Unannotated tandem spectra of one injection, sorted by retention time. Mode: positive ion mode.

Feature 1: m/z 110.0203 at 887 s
77.9996,62 86.0068,76 87.0043,1000 88.0045,22 90.9482,30 95.0119,30 96.0097,854 97.0094,51 98.0135,71 99.0129,217 99.9468,29 105.0149,90 106.0152,29 108.0176,27 110.0197,67

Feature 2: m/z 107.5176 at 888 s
84.0087,82 85.0089,97 86.0060,437 87.0056,410 90.9466,86 93.0217,168 95.0118,1000 96.0071,190 96.9973,153 98.0142,228 104.0364,101 105.0164,157

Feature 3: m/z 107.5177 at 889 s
78.9960,200 86.0067,792 88.0028,208 93.0194,225 95.0110,1000 96.0090,433 97.0070,442 99.0523,117

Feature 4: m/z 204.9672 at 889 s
108.9598,236 128.9478,245 135.9474,141 146.0005,377 146.9521,160 158.0061,198 158.0681,189 159.0865,198 161.0278,255 163.9400,453 169.0300,264 172.0251,1000 175.0239,349 179.9490,245 180.9518,245 180.9774,160 181.9523,179 184.9239,217 185.0569,208 186.9591,368 188.0799,274 188.9559,321 190.0774,321 192.0390,915 194.9542,189 194.9767,236 198.9937,170 204.9664,727

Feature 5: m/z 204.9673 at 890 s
84.9584,150 113.9648,124 114.9728,431 131.0478,177 136.0639,203 137.9861,157 142.9561,163 146.9654,190 148.9316,216 149.9839,157 155.0574,137 158.0061,314 158.9609,222 159.9681,124 161.0415,196 163.0083,314 176.1521,190 181.0318,379 181.9487,1000 185.0644,222 186.9563,359 190.0903,216 192.0376,909 194.0509,288 194.9727,190 200.9283,131 201.9268,222 204.9656,412

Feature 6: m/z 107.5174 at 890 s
86.0051,677 87.0045,698 95.0112,1000 96.0078,250 97.0103,375 97.9557,260 98.0147,312 105.0067,229 105.1180,146

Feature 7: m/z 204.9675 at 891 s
97.9714,186 114.9635,154 131.9681,167 134.9650,113 136.9498,122 141.9831,140 142.9633,113 143.9865,122 159.0137,163 170.0481,181 172.0278,149 180.9520,131 181.9227,149 181.9503,321 182.9671,163 183.1432,127 186.9614,244 187.9598,145 190.0639,177 191.9490,213 192.0385,1000 193.0359,136 193.0535,136 194.0616,131 197.0423,190 202.9530,149 203.0494,127 204.9677,475

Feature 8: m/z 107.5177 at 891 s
78.9971,140 82.0005,135 84.0184,79 86.0073,1000 95.0102,167 97.0038,74 105.0163,149

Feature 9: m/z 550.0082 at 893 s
90.9477,63 115.9385,32 115.9605,178 116.9596,35 131.9729,48 133.9704,133 134.9741,33 135.9702,33 151.9850,51 182.9258,34 184.9511,39 198.9859,42 475.5726,34 479.7539,32 482.5063,33 496.2305,39 515.7069,41 517.0444,33 519.0082,45 526.0049,74 526.4961,47 526.9935,1000 527.5024,261 527.9859,92 536.0068,36 536.9957,70 538.4988,67 541.0208,35

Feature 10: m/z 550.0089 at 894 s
95.0092,43 113.9643,55 115.9594,189 131.9735,74 133.9690,260 151.9820,79 175.9914,33 246.9234,56 247.9397,49 250.9127,90 358.1716,35 431.9481,32 433.9405,37 452.3894,38 453.9471,35 461.1843,32 496.4873,35 518.7769,36 526.0015,130 526.7611,37 526.9934,1000 527.4905,321 527.9812,90 538.0209,49 538.5032,273 539.0026,64 539.4988,40 543.9698,42

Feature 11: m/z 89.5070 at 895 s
77.9992,43 86.0049,22 87.0041,1000

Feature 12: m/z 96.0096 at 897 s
77.9987,42 86.0016,53 87.0034,1000 89.9537,36 96.0098,857

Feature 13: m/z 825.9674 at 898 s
164.9958,78 212.9149,68 229.0923,82 247.8968,78 263.9042,226 465.9315,71 472.8962,61 505.0381,78 581.9374,113 583.9312,78 611.3910,75 614.8047,61 644.8116,106 645.3312,73 653.0089,59 655.9927,56 679.5667,61 694.0265,66 707.9359,61 724.8282,87 747.0756,85 752.5530,104 752.9309,56 763.5576,61 787.5784,73 821.8401,56 822.0281,94 825.9693,1000

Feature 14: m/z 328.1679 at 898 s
139.0529,274 153.0673,422 157.0650,392 182.0833,235 187.1523,255 203.0537,461 213.0562,255 225.0575,235 227.8479,235 239.0668,235 240.9142,255 242.0506,225 256.0716,225 260.9086,402 263.8630,294 263.9065,970 264.8914,274 264.9222,314 267.0695,225 271.0950,353 272.0917,225 281.8929,382 281.9167,529 282.8762,970 285.1120,1000 286.9244,539 304.8386,245 328.1631,617

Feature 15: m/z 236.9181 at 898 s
84.9621,84 108.9439,52 132.9047,54 139.8864,81 144.9857,44 148.9760,66 151.9148,69 160.9132,84 168.9241,106 169.9361,93 178.9574,61 180.9227,47 183.8979,52 186.9443,44 188.9414,66 196.8925,59 201.9225,44 202.9326,54 203.9415,47 204.9446,133 206.8849,49 206.9464,74 213.9224,1000 214.9169,44 215.9299,44 229.9609,64 231.9342,177 234.9404,64

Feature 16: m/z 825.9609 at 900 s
95.0092,125 129.9870,101 139.9830,101 175.1425,97 247.9443,101 263.9017,514 335.9029,101 336.9113,101 337.9071,105 352.9081,89 355.9185,109 356.9312,105 469.9248,105 543.9316,121 583.7874,101 583.9403,97 599.5972,109 655.2975,152 682.0121,128 693.9570,97 716.8710,125 718.8600,132 738.5464,160 746.3262,128 756.0165,113 780.0692,97 823.0255,195 825.9669,1000

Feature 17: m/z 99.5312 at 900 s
74.9408,22 77.9965,76 86.0099,86 87.0043,1000 87.0310,28 87.1195,21 88.0046,33 90.9487,92 95.0099,32 96.0112,542 97.0101,142 97.0320,44 98.0080,132

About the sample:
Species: Citrus sinensis
Instrument: maXis 4G
Preparation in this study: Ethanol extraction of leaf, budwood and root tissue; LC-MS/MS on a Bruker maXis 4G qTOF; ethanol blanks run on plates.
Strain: Hamlin scion
Disease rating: 1
Extract: ethanol
Material: Budwood
Setting: orchard grove
Genotype: rootstock Swingle
Dataset: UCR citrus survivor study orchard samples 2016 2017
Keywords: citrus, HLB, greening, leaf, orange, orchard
